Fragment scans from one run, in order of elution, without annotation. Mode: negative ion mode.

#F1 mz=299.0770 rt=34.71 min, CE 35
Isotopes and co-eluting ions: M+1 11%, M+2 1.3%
92.9751;2.6
136.9300;88.9
137.9247;100.0

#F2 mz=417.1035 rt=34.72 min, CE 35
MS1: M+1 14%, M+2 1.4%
150.9061;18.5
151.9401;48.7
163.0064;25.2
177.0709;7.8
179.1514;13.5
207.0812;7.8
241.0969;100.0
267.0418;9.2
285.1007;36.8
399.2248;9.5

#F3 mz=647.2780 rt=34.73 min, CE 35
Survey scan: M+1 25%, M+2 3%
323.2918;5.2
337.1758;5.5
382.1289;4.8
383.2509;5.2
407.3251;7.4
445.3572;11.7
485.2151;15.4
509.3088;100.0
601.2502;4.5
629.4347;13.8

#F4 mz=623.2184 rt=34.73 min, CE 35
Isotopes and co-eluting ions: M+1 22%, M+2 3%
300.0061;28.5
347.2872;21.7
461.1801;26.6
462.2260;44.5
465.2158;22.8
485.2384;38.7
486.1603;100.0
509.1462;23.6
593.5297;31.5
606.4273;20.7

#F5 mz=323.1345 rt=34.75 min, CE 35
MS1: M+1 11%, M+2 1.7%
100.8952;51.2
112.9550;79.3
118.9263;100.0
130.9569;31.1
142.9974;32.0
144.0167;27.0
160.9874;40.3
162.0981;27.5
178.9031;27.1
179.9338;23.6

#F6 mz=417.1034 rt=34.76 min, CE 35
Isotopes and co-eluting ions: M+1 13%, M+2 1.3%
151.0099;19.2
152.0201;42.8
152.8671;9.6
163.0238;21.1
179.0694;15.5
207.1532;8.0
241.1222;100.0
267.1238;7.0
285.0812;42.0
399.1212;13.5

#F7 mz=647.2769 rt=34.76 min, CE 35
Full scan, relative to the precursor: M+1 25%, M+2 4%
299.2087;3.1
302.1819;2.5
324.3343;6.3
417.2446;4.2
445.4146;6.7
485.3244;19.1
509.2828;100.0
619.3633;6.1
629.4337;4.3

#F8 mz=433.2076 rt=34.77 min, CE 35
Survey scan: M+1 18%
160.9832;16.3
179.0195;100.0
301.2266;6.3
313.1116;5.5
317.1241;5.1
342.2614;5.7
387.0280;45.9
389.1786;22.4
391.3210;8.1
415.3069;24.9

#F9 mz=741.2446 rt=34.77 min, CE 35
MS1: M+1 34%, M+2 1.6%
323.2534;7.2
441.1362;14.1
579.2488;88.8
591.3875;15.5
602.7626;9.2
603.3884;36.3
626.1507;10.3
697.0057;7.3
723.3630;100.0
723.9710;6.2

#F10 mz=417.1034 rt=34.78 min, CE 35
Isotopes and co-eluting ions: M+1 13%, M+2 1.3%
150.9934;19.2
152.0122;41.8
153.0336;10.9
163.0862;18.4
178.9864;17.4
241.0225;100.0
242.1016;13.6
267.0896;9.4
285.1109;40.5
399.1410;9.1

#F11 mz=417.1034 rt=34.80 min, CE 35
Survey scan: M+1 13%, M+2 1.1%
151.0077;23.1
151.9549;47.8
152.9315;9.9
162.9915;22.4
177.0952;9.6
179.0154;16.1
241.0681;100.0
242.0984;12.4
267.0896;11.5
285.0839;43.5

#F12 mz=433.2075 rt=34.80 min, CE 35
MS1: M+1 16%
148.9730;6.7
161.0017;12.8
178.9496;100.0
301.2680;22.6
328.8550;5.4
375.2587;9.0
385.1554;10.2
387.2572;21.1
389.2882;4.7
414.7768;22.9

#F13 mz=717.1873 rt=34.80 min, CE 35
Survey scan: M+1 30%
333.3245;38.8
372.4203;36.9
451.8423;77.9
453.2969;78.0
463.3949;33.4
541.1950;34.5
555.3648;100.0
601.3416;54.1
673.3780;66.7
699.3567;58.3

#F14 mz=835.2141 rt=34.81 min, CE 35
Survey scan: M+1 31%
407.3085;15.3
417.2038;100.0
497.2670;14.6
510.2428;17.6
525.9128;16.5
647.4566;13.4
690.4081;11.7
772.4147;11.4
790.3539;16.2
817.3080;36.7

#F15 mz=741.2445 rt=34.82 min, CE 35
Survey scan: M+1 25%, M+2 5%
323.1591;5.6
417.1414;9.6
418.2029;9.0
441.2075;15.6
579.1794;100.0
602.3821;10.3
603.2993;52.1
679.4575;7.1
697.2993;5.7
723.3323;58.2

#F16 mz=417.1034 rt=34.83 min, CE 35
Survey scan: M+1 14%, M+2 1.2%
151.0488;23.4
151.9503;49.8
152.9582;15.6
162.9802;24.5
179.1094;17.8
241.0543;100.0
242.1694;23.9
267.1814;10.6
285.0647;47.4
286.1884;11.6

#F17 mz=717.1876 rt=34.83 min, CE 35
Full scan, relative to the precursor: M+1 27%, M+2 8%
439.3245;17.4
510.1732;22.5
555.1464;100.0
574.3292;16.8
607.2106;19.1
630.5552;44.6
657.4190;25.8
672.0337;17.7
672.6620;45.1
698.7963;28.8

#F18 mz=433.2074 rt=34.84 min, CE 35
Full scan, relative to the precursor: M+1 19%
142.8967;10.2
149.1445;5.1
161.1527;4.3
168.0515;3.8
179.0507;100.0
276.9668;8.3
328.9440;5.6
386.6506;8.1
387.2531;17.8
397.3172;4.6

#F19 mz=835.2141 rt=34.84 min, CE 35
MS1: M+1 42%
411.4857;12.2
417.2812;100.0
497.3599;12.9
533.6227;17.8
535.3264;41.1
561.2097;17.0
634.5219;20.2
772.5470;17.6
799.3173;13.0
816.4420;49.4

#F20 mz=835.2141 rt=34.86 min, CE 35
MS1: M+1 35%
417.2180;100.0
419.3966;11.2
470.9919;10.1
516.2457;6.5
633.0324;10.0
743.7495;9.0
772.2806;10.4
791.4627;7.3
816.3469;35.3
817.2963;5.9

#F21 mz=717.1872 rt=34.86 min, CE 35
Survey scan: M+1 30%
372.1455;33.9
393.1462;100.0
555.3444;54.8
578.2777;31.5
591.7213;32.7
626.3627;26.9
631.1614;50.6
657.1189;32.6
698.2588;63.4
699.1552;73.1

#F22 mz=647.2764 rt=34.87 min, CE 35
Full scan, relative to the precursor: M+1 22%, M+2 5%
407.8917;11.5
444.3226;13.5
485.4070;18.1
486.2471;5.8
499.0908;6.6
509.4912;44.6
510.2913;100.0
519.6318;7.2
618.5524;13.1
630.4147;6.7

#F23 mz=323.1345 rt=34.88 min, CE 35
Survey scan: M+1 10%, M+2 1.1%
100.9729;74.3
112.8801;86.6
113.9236;34.1
118.9466;100.0
120.0052;54.1
130.9388;38.4
142.8514;67.7
143.9549;24.2
160.9834;64.7
178.9441;63.4

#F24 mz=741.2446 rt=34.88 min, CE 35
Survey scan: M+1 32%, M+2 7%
417.9561;7.3
579.2314;23.0
580.2889;100.0
603.1755;19.1
604.2458;53.5
620.0866;8.4
679.3505;25.6
698.4623;14.6
723.4427;43.0
724.5137;27.0

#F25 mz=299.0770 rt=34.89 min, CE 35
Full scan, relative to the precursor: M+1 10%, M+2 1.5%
92.9780;2.6
136.9323;100.0

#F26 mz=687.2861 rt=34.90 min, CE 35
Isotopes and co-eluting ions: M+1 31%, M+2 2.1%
323.1815;100.0
387.0830;21.0
507.1815;46.0
509.4481;43.2
511.5258;30.4
515.4621;27.5
525.3074;44.5
529.1823;46.6
601.6029;30.9
669.3221;38.3

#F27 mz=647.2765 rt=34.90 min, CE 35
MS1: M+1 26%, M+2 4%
310.2303;2.5
421.2795;2.4
438.3026;3.5
453.3650;3.2
509.1760;19.6
510.1918;100.0
510.7984;6.0
528.1795;3.5
588.4990;2.8
630.0727;2.7

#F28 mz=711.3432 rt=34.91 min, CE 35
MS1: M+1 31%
387.0544;9.9
429.1404;10.8
472.0735;8.9
549.5106;13.4
573.3405;100.0
577.5274;10.5
615.4090;13.5
625.4564;15.9
667.4993;34.4
692.3748;20.3

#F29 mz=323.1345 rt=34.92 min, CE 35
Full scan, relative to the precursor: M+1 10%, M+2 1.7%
100.8952;68.5
112.9440;76.1
114.0526;20.2
118.9343;100.0
120.0498;20.3
130.9418;29.5
143.0300;55.8
160.9745;57.5
162.0165;21.4
178.9304;39.7

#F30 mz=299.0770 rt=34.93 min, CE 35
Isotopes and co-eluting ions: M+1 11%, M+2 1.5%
93.0690;2.0
136.9021;100.0

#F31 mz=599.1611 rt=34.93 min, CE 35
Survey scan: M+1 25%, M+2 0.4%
423.2859;17.7
455.2847;100.0
482.4255;26.0
512.2750;17.0
513.3647;35.1
520.4014;22.3
537.3898;22.4
552.9378;40.3
555.1299;27.8
580.4179;21.5

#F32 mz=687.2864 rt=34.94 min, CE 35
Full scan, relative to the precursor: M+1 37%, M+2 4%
323.2628;35.7
461.3333;24.8
511.3198;51.5
525.2550;100.0
537.6232;23.8
599.5082;36.7
601.4680;21.7
640.9582;21.5
643.4301;40.6
669.4383;34.3

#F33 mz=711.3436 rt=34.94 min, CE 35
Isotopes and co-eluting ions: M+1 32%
434.2319;12.5
501.2260;7.2
549.0145;13.3
549.6270;14.7
569.5247;10.0
573.4000;100.0
623.4228;5.9
666.2183;5.9
667.2800;37.9
693.4645;11.4

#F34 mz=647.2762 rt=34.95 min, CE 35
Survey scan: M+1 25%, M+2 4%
337.2452;10.4
441.3602;10.7
472.3048;14.4
486.0086;24.9
486.7070;6.3
509.2298;23.1
510.3655;100.0
585.8161;8.1
629.4796;13.7
630.1086;9.3

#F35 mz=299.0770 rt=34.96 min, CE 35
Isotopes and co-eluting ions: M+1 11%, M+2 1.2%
136.9107;100.0

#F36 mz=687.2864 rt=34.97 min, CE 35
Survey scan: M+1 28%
299.0764;100.0
323.2385;67.7
324.9781;44.9
506.5656;28.6
525.4521;68.6
543.4300;47.9
567.6429;25.1
588.2235;25.4
642.3116;33.1
669.3657;53.7

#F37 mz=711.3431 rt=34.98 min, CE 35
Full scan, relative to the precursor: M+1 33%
323.1115;7.5
434.1290;7.3
461.2141;10.1
471.4634;8.2
549.2297;14.8
573.3660;100.0
591.2963;9.2
663.1876;9.8
667.3535;24.7
693.3169;20.8

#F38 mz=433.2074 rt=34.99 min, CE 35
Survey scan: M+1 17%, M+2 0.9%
161.1035;36.3
179.0541;100.0
205.0615;27.4
273.2684;74.8
304.9612;42.7
328.7629;32.2
370.1650;44.5
388.1464;59.7
390.3117;32.4
416.4575;42.1

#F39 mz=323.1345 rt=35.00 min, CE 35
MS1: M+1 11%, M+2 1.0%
98.9553;4.2
100.9171;70.4
112.9701;90.6
118.9392;100.0
124.8915;9.3
130.9545;40.9
142.9737;46.9
148.9678;10.0
161.0285;59.2
178.9031;42.9

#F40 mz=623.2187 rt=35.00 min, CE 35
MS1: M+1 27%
249.1155;8.6
283.1912;7.0
299.1955;9.8
323.1884;9.8
347.1727;32.3
385.3008;10.3
461.1557;22.3
485.2648;100.0
486.3041;9.6
605.4284;11.4

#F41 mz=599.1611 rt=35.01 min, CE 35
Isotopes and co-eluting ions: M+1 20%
299.0680;20.0
387.2426;8.1
423.3810;10.9
455.3033;40.1
466.4216;9.0
497.3914;63.2
513.1948;29.2
554.2882;10.0
555.2291;100.0
581.3569;26.3

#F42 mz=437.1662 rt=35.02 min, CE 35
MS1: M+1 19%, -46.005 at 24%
160.9799;18.7
174.9162;57.4
261.1727;79.2
301.1636;10.1
319.1962;7.6
365.3038;7.5
375.2906;17.0
377.3043;47.8
391.1193;22.6
419.2454;100.0

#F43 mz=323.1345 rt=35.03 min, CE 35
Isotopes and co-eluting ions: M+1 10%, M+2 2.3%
100.8819;94.9
112.9114;94.7
115.1497;4.5
124.9441;11.0
131.0024;37.8
142.9762;100.0
148.9657;16.2
160.9841;79.4
178.9469;35.5
284.0115;6.6

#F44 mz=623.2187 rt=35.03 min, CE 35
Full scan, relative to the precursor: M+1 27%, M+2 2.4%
299.1233;25.7
323.1077;27.0
347.1288;40.1
385.3494;18.3
447.1863;24.4
461.2582;48.1
485.2119;100.0
579.3757;37.7
593.4616;23.8
605.1600;22.2

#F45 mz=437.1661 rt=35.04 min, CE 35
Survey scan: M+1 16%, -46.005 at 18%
157.0851;10.0
160.9972;21.2
174.9540;13.0
261.2196;78.3
319.2307;7.3
375.3595;23.2
377.2437;45.1
391.3291;18.3
401.3131;8.8
419.3341;100.0

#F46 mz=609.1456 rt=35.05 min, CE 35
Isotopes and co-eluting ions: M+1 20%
369.2476;10.3
399.2681;13.8
429.2504;4.4
471.2046;5.2
489.2525;100.0
501.2474;3.3
519.2767;29.7
591.2171;7.6

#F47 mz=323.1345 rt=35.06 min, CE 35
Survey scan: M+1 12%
100.9874;46.1
112.9897;100.0
118.9572;88.4
124.8790;11.2
130.8938;25.2
142.9903;57.1
148.9162;19.0
161.0322;46.9
179.0182;25.4
234.9711;6.5

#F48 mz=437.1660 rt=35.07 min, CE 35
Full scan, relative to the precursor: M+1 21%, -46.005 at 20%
160.9888;23.9
175.0266;27.6
261.2187;56.8
319.2635;16.0
357.2271;6.5
375.3466;16.6
377.2284;47.3
391.1072;23.2
393.2097;6.9
419.1864;100.0

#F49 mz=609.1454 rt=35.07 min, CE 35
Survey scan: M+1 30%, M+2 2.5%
369.1450;11.0
399.1564;13.6
429.2023;4.0
471.2138;4.4
489.1924;100.0
501.2306;2.2
519.1973;25.4
531.3167;2.1
591.2942;6.4

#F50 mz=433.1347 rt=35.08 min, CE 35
178.9493;11.1
225.1175;2.8
387.1821;100.0

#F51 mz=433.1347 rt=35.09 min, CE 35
179.0202;8.5
293.1079;3.1
387.1967;100.0

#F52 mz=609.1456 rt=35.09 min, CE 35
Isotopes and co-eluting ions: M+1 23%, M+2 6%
369.1503;10.0
399.2134;15.8
429.1782;3.6
471.3015;4.9
489.1971;100.0
501.2682;2.1
519.2179;26.5
531.2597;2.5
591.3569;10.0

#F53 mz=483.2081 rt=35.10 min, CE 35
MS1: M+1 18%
156.9130;13.8
174.9783;33.0
307.2158;86.1
351.3325;82.0
403.3449;15.3
423.1762;69.8
436.1606;27.4
437.2198;100.0
447.2921;19.3
465.3955;74.7

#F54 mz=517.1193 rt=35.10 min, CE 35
281.1931;8.4
337.1942;5.7
355.1410;14.8
413.2784;36.3
431.2023;8.7
457.2869;7.8
473.3462;9.8
487.2249;19.4
498.5876;10.3
499.2523;100.0

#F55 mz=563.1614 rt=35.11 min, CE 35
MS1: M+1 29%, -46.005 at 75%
192.9503;27.0
269.1546;19.7
337.2958;18.9
355.0402;21.4
387.2853;20.7
401.0844;100.0
465.3171;14.4
517.2711;30.8
519.3229;75.4
545.3184;55.2

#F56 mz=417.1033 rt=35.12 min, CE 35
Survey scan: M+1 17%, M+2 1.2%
151.0244;24.7
152.0419;42.4
162.9857;18.8
176.9216;11.6
179.0792;17.7
207.0917;7.8
223.0302;7.3
241.0278;100.0
267.2109;12.2
285.1534;42.2

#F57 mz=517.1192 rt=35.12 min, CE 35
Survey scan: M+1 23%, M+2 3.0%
337.1779;13.1
355.2062;22.2
413.2168;28.2
431.4497;7.3
457.4308;6.6
471.2004;8.6
473.3218;23.8
481.2797;6.2
487.1330;11.3
499.1378;100.0

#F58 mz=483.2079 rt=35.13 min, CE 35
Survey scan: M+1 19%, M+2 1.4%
156.9205;16.3
161.1223;13.0
175.0437;26.1
307.2711;55.0
351.3312;58.0
423.3361;58.3
436.2509;48.4
437.2611;100.0
447.3559;18.0
465.2697;65.3

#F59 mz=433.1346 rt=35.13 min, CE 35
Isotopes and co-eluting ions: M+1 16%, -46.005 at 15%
178.9581;3.5
225.1287;3.4
387.0986;100.0

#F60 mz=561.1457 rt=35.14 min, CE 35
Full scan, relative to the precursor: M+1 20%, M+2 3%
337.1758;6.1
407.3140;2.5
423.2927;2.5
517.2254;100.0
525.5804;2.7
541.3117;2.5
543.1279;6.3

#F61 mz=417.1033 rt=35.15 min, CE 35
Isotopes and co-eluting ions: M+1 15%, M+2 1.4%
150.9401;15.2
151.9707;48.0
153.0294;11.7
162.9799;20.6
179.0959;18.8
207.0262;11.2
219.0234;10.6
241.1538;100.0
285.0353;40.2
399.2694;15.6

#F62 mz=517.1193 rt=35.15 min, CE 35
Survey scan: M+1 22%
281.1425;11.0
337.1809;7.9
355.1665;8.8
413.2025;41.4
457.2158;9.2
471.1649;8.5
473.0792;13.7
481.3578;13.1
487.1480;12.7
499.0974;100.0

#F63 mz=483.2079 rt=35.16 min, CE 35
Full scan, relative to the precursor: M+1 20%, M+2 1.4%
156.9265;12.1
161.0122;9.6
174.8890;14.1
307.3033;44.4
351.3046;35.8
423.2406;31.8
435.7524;11.3
437.1814;100.0
447.2583;18.0
465.2094;35.0

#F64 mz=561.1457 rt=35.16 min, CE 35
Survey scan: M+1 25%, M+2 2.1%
275.2697;2.5
337.1498;2.7
485.5202;2.1
517.2924;100.0
543.3505;2.9

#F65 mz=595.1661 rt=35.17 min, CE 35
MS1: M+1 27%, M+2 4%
355.2125;100.0
367.1421;3.1
385.2795;90.3
415.2789;26.1
457.2751;22.4
475.1929;78.4
487.2277;17.7
505.3252;28.6
559.2933;3.0
577.3179;17.1

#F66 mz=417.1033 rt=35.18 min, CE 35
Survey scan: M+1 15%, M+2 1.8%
150.9413;21.2
151.9533;50.2
153.0387;9.0
163.0066;20.6
179.0731;21.2
219.0871;8.4
241.0282;100.0
267.1167;10.1
285.1187;51.7
399.1988;10.5

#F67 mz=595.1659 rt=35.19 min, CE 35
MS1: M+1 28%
355.1555;100.0
367.1385;3.2
385.2629;80.9
415.2209;30.4
457.2462;23.8
475.1686;69.2
487.2216;17.4
505.2862;27.3
559.2945;2.6
577.1516;16.7

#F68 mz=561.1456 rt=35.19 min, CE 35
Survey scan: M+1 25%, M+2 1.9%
192.8017;2.8
337.2778;4.0
429.1786;2.4
475.2685;2.6
515.2155;2.2
517.2197;100.0
542.6084;2.3
543.3234;8.1

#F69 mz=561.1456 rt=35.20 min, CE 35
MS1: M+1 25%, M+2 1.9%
337.1654;56.4
355.1342;50.7
401.1593;21.1
429.2960;42.2
431.2605;20.5
447.0510;32.1
483.5874;21.6
503.1797;38.7
519.3407;60.8
545.3101;100.0

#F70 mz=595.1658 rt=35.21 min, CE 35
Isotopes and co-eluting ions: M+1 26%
355.1951;100.0
367.2141;2.4
385.3046;74.7
397.2370;2.6
415.2726;27.2
457.1812;21.0
475.2551;72.0
487.2593;14.3
505.2350;26.4
577.2633;17.7

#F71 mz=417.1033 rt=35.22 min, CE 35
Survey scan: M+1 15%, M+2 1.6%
151.0066;21.0
151.9659;56.1
153.0339;14.9
162.9991;22.3
179.0996;20.0
241.0391;100.0
242.1239;18.8
267.0572;10.0
285.0677;43.4
399.1794;10.0

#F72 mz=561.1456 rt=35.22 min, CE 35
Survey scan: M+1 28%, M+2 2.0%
192.9371;24.1
268.9544;20.6
337.1111;55.6
355.2303;18.9
429.1838;52.1
447.2769;29.4
503.2970;61.3
517.4654;15.6
519.3127;71.4
545.3350;100.0

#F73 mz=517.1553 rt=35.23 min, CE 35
355.1967;5.4
413.2755;36.7
431.1356;4.2
457.2223;8.5
471.0715;9.6
473.2261;22.3
480.6891;2.8
481.3625;7.0
487.2318;21.7
499.1832;100.0

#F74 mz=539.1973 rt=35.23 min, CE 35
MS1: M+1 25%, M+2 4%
215.1248;18.5
257.2119;3.8
287.0456;4.9
317.1393;15.9
363.2547;10.2
377.1374;100.0

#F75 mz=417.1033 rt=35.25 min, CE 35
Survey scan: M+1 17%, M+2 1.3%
151.0381;22.2
151.9712;57.7
153.0150;15.0
162.9945;18.9
179.0332;19.2
241.0547;100.0
242.1879;21.6
267.0591;12.4
285.0784;44.8
286.1684;11.1

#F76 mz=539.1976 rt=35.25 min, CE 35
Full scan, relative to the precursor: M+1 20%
215.1432;20.3
257.0941;3.2
287.1183;5.3
317.1401;14.3
363.3487;5.6
377.1570;100.0
521.3226;2.1

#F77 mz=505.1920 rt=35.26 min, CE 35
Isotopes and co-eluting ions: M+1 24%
175.0610;41.8
337.1092;24.4
387.1493;16.4
399.2104;38.4
429.2654;18.6
445.2236;100.0
459.2804;35.2
469.3189;77.1
473.2349;35.0
487.1468;98.9

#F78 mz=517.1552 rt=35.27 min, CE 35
337.1133;3.7
355.3120;7.3
413.2556;23.1
431.2000;4.7
457.1215;5.3
473.3207;21.9
479.1743;3.9
481.4992;5.8
487.2007;12.4
499.0886;100.0

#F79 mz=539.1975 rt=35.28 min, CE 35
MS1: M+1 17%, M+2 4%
215.0691;15.7
257.1501;3.8
287.0317;4.3
317.2297;13.0
363.2984;5.2
377.2488;100.0
521.2851;2.9

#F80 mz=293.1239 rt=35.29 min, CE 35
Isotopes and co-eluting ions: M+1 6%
88.9529;2.2
100.9982;5.3
113.0302;5.4
118.9799;4.4
125.0724;2.3
130.9980;100.0
142.9813;2.4
173.1319;5.3

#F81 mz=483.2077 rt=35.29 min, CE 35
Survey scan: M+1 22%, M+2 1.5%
157.1149;26.6
161.0194;27.9
174.9398;41.4
307.2949;100.0
351.4265;25.3
423.2443;93.7
424.2089;31.6
437.3424;28.9
447.2244;16.2
465.2855;84.3

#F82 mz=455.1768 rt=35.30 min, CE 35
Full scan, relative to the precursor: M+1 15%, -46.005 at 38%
161.0143;11.8
174.9667;17.0
199.0096;18.9
212.9636;100.0
279.0654;27.3
293.2210;15.9
357.2236;23.5
395.2223;22.0
409.1988;37.3
437.2375;50.7

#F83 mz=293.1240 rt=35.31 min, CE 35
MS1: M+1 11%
88.9617;2.0
100.9184;5.9
112.8823;5.6
118.9479;4.9
131.0529;100.0
172.9886;5.5
178.9444;2.6

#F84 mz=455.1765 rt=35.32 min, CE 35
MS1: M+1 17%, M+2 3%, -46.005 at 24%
174.9427;14.0
198.9812;30.5
212.9869;100.0
279.1321;33.3
293.1636;22.9
337.1982;13.9
357.1342;18.5
395.2319;38.8
409.2162;33.9
437.3402;63.0

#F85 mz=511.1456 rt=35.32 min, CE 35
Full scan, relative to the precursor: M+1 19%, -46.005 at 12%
339.3152;5.2
349.2456;3.1
425.2556;2.7
427.2951;3.2
451.1207;2.0
463.3785;6.8
465.2389;100.0
467.2272;3.9
492.4578;4.3
493.4146;10.4

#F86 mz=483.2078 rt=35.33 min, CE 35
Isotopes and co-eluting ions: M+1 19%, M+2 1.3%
161.0195;33.1
174.8757;50.9
307.2531;94.2
308.3622;16.8
403.2816;28.1
423.2621;95.2
437.3224;35.4
438.3156;21.4
465.3825;100.0
466.3310;19.5

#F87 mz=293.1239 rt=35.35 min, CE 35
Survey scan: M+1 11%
84.9148;2.4
88.9241;2.9
100.8921;5.1
112.9678;7.0
118.8974;4.0
130.9712;100.0
143.0543;2.6
173.0207;6.5

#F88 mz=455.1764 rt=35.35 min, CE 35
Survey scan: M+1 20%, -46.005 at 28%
160.9616;19.9
175.0561;11.7
180.9079;10.9
198.9434;15.5
213.0483;87.5
279.2451;24.1
357.2727;17.3
395.1523;37.7
409.2967;24.5
437.3487;100.0

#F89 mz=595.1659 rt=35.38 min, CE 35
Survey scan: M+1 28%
355.1979;100.0
356.2692;28.2
385.2049;80.3
386.2220;24.9
415.2449;30.0
457.1816;21.4
475.2057;83.7
476.1734;27.6
505.2574;29.8
577.2532;16.8

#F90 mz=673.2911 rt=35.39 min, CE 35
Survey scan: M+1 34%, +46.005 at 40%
293.1678;23.1
387.0150;2.2
455.3603;3.9
497.5663;3.3
511.4767;2.2
553.1403;7.3
575.2334;100.0
584.9874;3.1
629.2003;5.7
655.0399;3.9

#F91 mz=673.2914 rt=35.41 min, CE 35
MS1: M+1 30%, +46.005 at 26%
293.1279;21.4
455.3428;6.3
473.2722;3.2
497.3483;3.9
553.1412;7.9
575.2098;100.0
629.0675;3.2
655.3400;3.3
664.4321;2.2

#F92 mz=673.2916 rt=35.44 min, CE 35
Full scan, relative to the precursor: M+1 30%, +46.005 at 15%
293.1730;23.6
455.2531;6.1
497.3570;3.1
511.5059;2.6
552.5731;2.7
553.2392;10.7
575.2431;100.0
613.2637;3.3
637.2957;3.7
655.2821;3.5

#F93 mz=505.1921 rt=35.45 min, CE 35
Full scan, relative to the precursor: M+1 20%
156.8854;18.2
173.1011;21.9
175.0918;34.1
191.0655;13.2
399.1981;15.6
443.2767;16.0
445.1623;60.4
459.1820;87.5
469.2981;23.5
487.2450;100.0

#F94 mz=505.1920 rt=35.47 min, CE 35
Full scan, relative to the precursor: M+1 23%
156.9625;20.7
173.0902;19.5
175.0012;44.8
387.1893;31.9
415.0842;9.7
425.4726;9.3
445.2522;61.2
459.2114;90.0
469.4112;28.1
487.2643;100.0

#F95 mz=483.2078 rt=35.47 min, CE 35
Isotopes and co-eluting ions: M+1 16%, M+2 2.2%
174.9627;45.3
307.0319;41.9
308.3140;84.3
352.2031;72.9
424.4258;68.8
425.3319;27.3
438.2972;44.7
439.2735;98.3
466.2491;100.0
467.3519;36.2

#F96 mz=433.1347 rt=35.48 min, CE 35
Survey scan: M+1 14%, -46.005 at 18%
252.1455;45.8
283.1411;28.9
300.0987;31.4
345.2118;34.6
371.7550;25.7
385.2250;15.9
388.1953;42.9
389.1513;35.8
403.2185;49.0
415.2874;100.0

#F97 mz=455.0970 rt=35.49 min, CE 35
157.0087;9.1
174.9703;15.0
180.9315;9.3
198.9568;14.4
212.9795;100.0
279.1735;39.3
357.2446;14.5
395.3059;28.1
419.3133;13.5
437.3016;61.1

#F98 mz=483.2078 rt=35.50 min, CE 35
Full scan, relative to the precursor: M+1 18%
174.9488;2.5
307.2545;7.5
351.2952;4.3
423.3443;7.1
437.2211;100.0
465.3325;9.9

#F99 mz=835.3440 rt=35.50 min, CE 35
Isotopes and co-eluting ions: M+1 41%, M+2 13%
455.2352;100.0
493.0242;25.1
610.2537;18.9
703.5073;57.3
749.5191;97.7
762.4531;24.5
789.1959;24.0
791.4191;43.9
816.6846;15.7
817.6519;65.1

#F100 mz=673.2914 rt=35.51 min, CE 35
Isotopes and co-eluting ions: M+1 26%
293.0033;4.3
294.2234;5.7
456.2321;8.2
474.2991;2.9
551.0734;2.1
553.7908;9.1
554.4766;3.4
576.1694;100.0
616.5133;3.0
656.5324;4.9

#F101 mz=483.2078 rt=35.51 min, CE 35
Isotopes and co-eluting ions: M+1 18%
175.0178;36.4
307.2507;30.3
308.1257;61.3
352.3068;58.5
424.3377;44.6
425.1631;29.7
438.5026;83.7
439.3976;77.6
466.2669;66.4
467.2109;100.0

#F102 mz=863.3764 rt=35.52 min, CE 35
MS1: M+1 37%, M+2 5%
387.2170;26.9
455.2042;19.5
465.3611;34.9
477.1777;31.2
481.2318;15.7
483.3464;30.5
486.4601;20.9
536.7454;15.8
819.4960;100.0
844.5334;17.2

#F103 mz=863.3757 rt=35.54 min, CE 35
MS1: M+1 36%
378.3817;12.7
405.8911;12.4
425.3953;13.0
469.2864;12.8
585.2003;13.7
639.2317;12.4
676.0797;13.8
749.3214;18.8
776.7314;12.9
819.4427;100.0

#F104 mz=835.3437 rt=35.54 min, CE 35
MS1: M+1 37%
455.3405;100.0
527.4589;31.1
541.4919;33.2
625.3773;46.3
703.5090;31.6
714.3276;56.8
749.3356;91.1
791.2702;71.1
816.0043;43.6
820.0831;59.4

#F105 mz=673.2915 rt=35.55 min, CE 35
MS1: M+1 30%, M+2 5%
293.1397;11.5
455.4406;4.4
456.2009;6.2
474.2643;4.6
554.2697;10.6
561.6724;4.2
576.2590;100.0
630.4188;8.5
644.5324;3.9
653.6024;6.0

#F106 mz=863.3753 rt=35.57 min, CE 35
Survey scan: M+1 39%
375.1747;21.2
456.3268;20.8
481.6675;22.7
499.2219;27.4
511.3629;22.2
776.5297;35.4
777.3531;25.5
819.3979;82.4
844.3628;49.9
845.4262;100.0

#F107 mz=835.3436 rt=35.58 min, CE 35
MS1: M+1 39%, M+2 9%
455.1273;100.0
489.1382;41.8
541.3004;62.2
639.4388;44.0
717.1728;42.8
749.4082;70.4
791.2613;52.4
814.2408;40.7
815.5533;58.8
816.5947;85.0

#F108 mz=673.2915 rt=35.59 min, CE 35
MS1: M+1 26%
263.0811;3.3
293.1483;3.5
455.0848;5.6
456.3401;6.2
498.3502;4.3
576.2654;100.0
602.9594;6.8
612.5688;3.2
630.4354;4.1
656.1185;6.5

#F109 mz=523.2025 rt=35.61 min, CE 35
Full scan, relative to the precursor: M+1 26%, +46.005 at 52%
343.3004;19.9
361.3696;46.0
399.0585;14.5
431.4213;12.1
435.1974;8.8
477.2462;86.2
479.1251;10.4
485.4646;17.5
487.2302;19.8
505.1611;100.0

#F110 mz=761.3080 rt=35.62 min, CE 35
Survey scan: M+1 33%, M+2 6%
293.1287;26.4
379.3317;79.6
468.0847;15.2
541.4507;16.9
586.2000;15.2
660.3030;15.6
681.0965;22.1
699.5877;19.4
717.2961;100.0
743.2676;26.6

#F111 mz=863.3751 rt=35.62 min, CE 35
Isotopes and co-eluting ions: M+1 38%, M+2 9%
442.1981;14.3
557.8323;15.1
570.2145;12.9
584.2933;13.1
616.1924;12.9
639.0458;38.6
778.1210;100.0
801.0148;19.5
820.5911;13.9
845.5093;11.1

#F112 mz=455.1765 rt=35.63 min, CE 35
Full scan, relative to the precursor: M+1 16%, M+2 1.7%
161.0257;9.4
162.9446;100.0
191.0073;6.1
293.0588;7.3
359.2794;6.6
396.2613;10.5
397.2189;6.0
411.1926;30.9
438.3425;12.3
439.2986;17.5

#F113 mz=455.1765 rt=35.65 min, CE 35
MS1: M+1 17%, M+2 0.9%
163.0854;13.5
411.2321;100.0
439.2448;2.3

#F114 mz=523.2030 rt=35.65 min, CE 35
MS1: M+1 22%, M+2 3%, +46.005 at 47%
343.3269;18.8
357.2554;21.3
361.1721;40.3
437.1954;18.9
463.0281;19.4
477.3389;100.0
479.3035;21.9
504.3708;33.4
505.0844;97.4
505.7037;23.1

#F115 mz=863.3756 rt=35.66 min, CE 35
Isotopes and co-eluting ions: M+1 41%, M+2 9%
430.9932;21.4
477.2123;23.8
485.1138;26.9
538.1041;26.7
639.3400;60.6
778.3633;100.0
801.1234;26.3
819.9049;30.1
844.5266;25.6
849.6198;29.7

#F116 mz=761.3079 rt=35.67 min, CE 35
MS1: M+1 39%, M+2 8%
379.3610;100.0
581.4131;15.5
591.3362;20.3
645.3599;16.9
674.8508;27.0
717.4194;36.9
729.3624;16.3
730.3582;16.0
742.5934;49.5
743.3779;22.6

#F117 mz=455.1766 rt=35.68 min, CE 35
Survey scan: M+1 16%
160.9574;2.8
163.0071;66.9
205.0688;6.5
280.9979;3.6
325.2722;7.5
337.1518;4.0
359.2938;2.4
411.2426;100.0
413.2667;4.8
439.3027;8.0

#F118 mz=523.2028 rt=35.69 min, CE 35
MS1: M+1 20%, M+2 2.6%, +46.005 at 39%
343.2336;17.0
361.1564;32.3
407.4781;20.6
431.4291;13.5
435.1324;14.4
462.7117;10.6
477.2312;100.0
479.3920;11.6
487.2438;9.6
505.1044;47.7

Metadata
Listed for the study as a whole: Petroselinum crispum, blank sample
MS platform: LTQ-FT (Thermo Fisher Scientific)
Sample: cultivar: Paramount; tissue: shoot; treatment: cultivation shelf grown; organism: Petroselinum crispum
Dataset: LC-MS analysis of parsley
